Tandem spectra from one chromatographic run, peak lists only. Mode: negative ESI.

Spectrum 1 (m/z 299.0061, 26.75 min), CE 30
50.976   128,
59.014   125,
69.007   117,
217.003   1000

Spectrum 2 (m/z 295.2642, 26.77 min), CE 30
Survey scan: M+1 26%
64.935   138,
88.945   150,
295.264   1000

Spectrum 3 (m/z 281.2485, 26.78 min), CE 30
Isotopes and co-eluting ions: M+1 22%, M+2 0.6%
281.141   7,
281.184   7,
281.249   1000,
281.331   8

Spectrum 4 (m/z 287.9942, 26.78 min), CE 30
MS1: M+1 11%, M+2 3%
59.014   1000,
116.124   75,
203.973   98,
227.973   143

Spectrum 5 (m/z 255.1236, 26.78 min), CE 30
90.066   1000

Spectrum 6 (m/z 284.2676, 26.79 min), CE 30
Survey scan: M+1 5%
87.009   127,
115.927   99,
121.030   95,
123.085   102,
132.118   92,
202.027   149,
203.027   102,
284.268   1000

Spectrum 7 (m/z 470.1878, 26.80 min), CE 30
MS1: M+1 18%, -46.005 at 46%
61.988   1000,
182.175   263,
333.373   296,
350.116   250,
366.393   245

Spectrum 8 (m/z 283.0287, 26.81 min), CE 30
59.014   224,
200.946   333,
201.025   1000,
226.197   170,
256.934   167,
277.860   188

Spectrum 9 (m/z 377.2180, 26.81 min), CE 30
59.014   1000,
86.937   859,
154.885   927,
289.014   723

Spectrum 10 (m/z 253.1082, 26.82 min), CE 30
66.727   323,
116.895   271,
124.416   282,
209.155   1000

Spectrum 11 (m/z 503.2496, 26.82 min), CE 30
68.904   1000,
100.934   959,
221.531   918

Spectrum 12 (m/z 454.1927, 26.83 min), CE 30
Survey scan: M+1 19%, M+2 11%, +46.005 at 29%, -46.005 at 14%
51.145   344,
55.664   279,
61.988   1000

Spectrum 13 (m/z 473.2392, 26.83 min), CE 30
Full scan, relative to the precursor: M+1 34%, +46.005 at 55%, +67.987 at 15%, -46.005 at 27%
59.014   1000,
74.911   356,
147.118   362,
162.993   356,
223.160   342

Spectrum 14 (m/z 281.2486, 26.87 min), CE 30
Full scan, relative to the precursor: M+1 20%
116.973   5,
281.249   1000

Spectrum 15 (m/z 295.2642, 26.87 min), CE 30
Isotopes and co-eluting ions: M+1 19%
55.826   134,
220.654   140,
295.264   1000

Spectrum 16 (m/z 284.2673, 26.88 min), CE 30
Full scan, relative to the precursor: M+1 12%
122.000   111,
171.808   96,
202.027   110,
202.988   106,
242.158   100,
254.211   97,
284.267   1000

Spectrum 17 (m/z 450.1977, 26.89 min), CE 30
56.986   222,
61.988   1000,
139.034   278,
162.946   259,
279.785   274

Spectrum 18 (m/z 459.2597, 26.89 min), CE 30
59.014   1000,
61.988   507,
146.931   392,
381.387   386,
394.097   374

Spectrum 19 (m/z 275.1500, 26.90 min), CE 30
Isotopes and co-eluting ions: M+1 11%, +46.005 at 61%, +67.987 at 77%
59.014   777,
99.045   462,
132.977   329,
143.071   381,
161.863   305,
275.152   1000

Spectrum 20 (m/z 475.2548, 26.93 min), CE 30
59.014   797,
61.988   768,
100.934   929,
217.005   1000,
292.785   591,
384.886   652,
406.896   686

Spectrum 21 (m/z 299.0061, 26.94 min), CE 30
59.014   321,
178.173   122,
216.941   134,
217.003   1000

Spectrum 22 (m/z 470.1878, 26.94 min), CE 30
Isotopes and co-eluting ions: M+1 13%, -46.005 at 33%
61.988   1000,
467.800   304,
467.885   264

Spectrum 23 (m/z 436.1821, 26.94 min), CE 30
61.988   1000,
76.101   234,
95.869   289,
101.876   249

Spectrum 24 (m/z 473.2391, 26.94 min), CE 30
59.014   1000,
111.393   417,
112.343   476,
349.513   452

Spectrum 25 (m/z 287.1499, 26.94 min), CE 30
59.014   1000

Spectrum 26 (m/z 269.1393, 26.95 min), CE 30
114.106   1000

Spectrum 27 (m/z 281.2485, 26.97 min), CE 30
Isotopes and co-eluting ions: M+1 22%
281.141   5,
281.183   10,
281.249   1000,
281.330   7

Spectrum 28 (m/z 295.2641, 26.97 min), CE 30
81.473   109,
85.199   117,
85.315   135,
158.660   118,
212.954   127,
295.266   1000

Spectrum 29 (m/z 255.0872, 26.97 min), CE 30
255.164   13,
255.199   56,
255.233   1000,
255.259   18

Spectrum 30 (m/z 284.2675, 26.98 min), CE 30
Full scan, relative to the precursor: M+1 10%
62.916   83,
130.858   82,
172.023   81,
203.022   109,
284.268   1000

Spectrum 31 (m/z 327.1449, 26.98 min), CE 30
59.250   945,
74.275   727,
75.484   720,
109.165   907,
194.008   950,
262.746   828,
288.444   859,
327.141   1000

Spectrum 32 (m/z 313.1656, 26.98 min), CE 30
53.533   256,
59.014   1000,
76.825   307,
143.239   299,
144.456   365,
313.169   503

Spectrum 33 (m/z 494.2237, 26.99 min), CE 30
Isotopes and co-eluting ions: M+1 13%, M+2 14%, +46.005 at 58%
61.988   1000,
100.934   201,
181.963   166,
232.035   214

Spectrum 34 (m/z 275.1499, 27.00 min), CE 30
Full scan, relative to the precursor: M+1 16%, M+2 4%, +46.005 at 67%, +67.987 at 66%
59.014   690,
87.009   467,
98.083   315,
275.153   1000

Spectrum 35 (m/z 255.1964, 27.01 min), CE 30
152.835   174,
255.199   1000

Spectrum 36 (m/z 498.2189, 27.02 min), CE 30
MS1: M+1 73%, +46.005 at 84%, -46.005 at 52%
61.988   1000,
66.746   221,
100.777   269,
105.236   225,
138.683   275,
304.453   188,
437.917   224

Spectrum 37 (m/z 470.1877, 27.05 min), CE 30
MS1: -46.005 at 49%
58.967   197,
61.988   1000,
146.043   212,
187.032   207,
299.296   218

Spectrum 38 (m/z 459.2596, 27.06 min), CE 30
59.014   1000,
61.989   380,
76.106   340,
82.936   340,
82.976   327,
125.156   366,
443.916   332

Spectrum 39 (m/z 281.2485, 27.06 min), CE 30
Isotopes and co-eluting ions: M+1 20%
281.183   9,
281.249   1000,
281.331   8

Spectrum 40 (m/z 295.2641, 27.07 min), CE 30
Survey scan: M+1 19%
113.922   100,
148.852   100,
210.772   110,
211.839   113,
213.148   94,
295.265   1000

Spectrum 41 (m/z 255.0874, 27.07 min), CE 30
222.837   1000

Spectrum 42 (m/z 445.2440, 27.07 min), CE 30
51.065   457,
58.925   474,
59.014   1000,
128.090   550,
212.119   528,
410.268   573

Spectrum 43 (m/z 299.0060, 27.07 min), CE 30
59.014   278,
87.009   131,
174.992   125,
217.003   1000

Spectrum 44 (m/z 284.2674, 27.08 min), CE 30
54.975   81,
59.014   114,
121.030   84,
284.268   1000

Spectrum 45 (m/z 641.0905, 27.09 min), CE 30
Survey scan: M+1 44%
87.009   588,
94.997   886,
100.934   670,
158.862   514,
158.976   1000,
209.761   507,
485.190   560

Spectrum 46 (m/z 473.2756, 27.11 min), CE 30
59.014   1000,
61.988   644,
72.972   344,
102.078   343,
136.096   371,
195.128   331,
381.036   420

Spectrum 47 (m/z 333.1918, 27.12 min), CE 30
59.014   1000,
61.988   451,
87.009   394,
113.061   549,
125.004   326,
150.819   293,
183.778   341,
222.941   304,
277.203   300

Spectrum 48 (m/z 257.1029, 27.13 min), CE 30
87.009   1000,
257.105   771

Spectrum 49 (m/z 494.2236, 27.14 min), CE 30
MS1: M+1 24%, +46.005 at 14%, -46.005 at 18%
58.386   175,
61.988   1000,
66.745   167,
67.622   186,
100.329   191,
105.049   176,
119.813   157,
162.967   169

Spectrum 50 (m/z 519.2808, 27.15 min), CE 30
59.014   1000,
143.070   512,
158.976   483,
176.987   543

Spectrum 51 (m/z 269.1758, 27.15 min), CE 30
243.239   470,
249.163   558,
269.177   1000

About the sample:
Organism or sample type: Caenorhabditis elegans
MS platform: Thermo Orbitrap ID-X Tribrid
Study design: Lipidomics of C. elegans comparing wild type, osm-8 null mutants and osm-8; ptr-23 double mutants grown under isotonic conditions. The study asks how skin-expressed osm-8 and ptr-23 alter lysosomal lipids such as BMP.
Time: day 1 adult
Material: whole worms (day 1 adults)
Genotype: wild type
Medium: NGM plates with OP50, 51 mM NaCl
Method: negative mode lipidomics, C18
Study: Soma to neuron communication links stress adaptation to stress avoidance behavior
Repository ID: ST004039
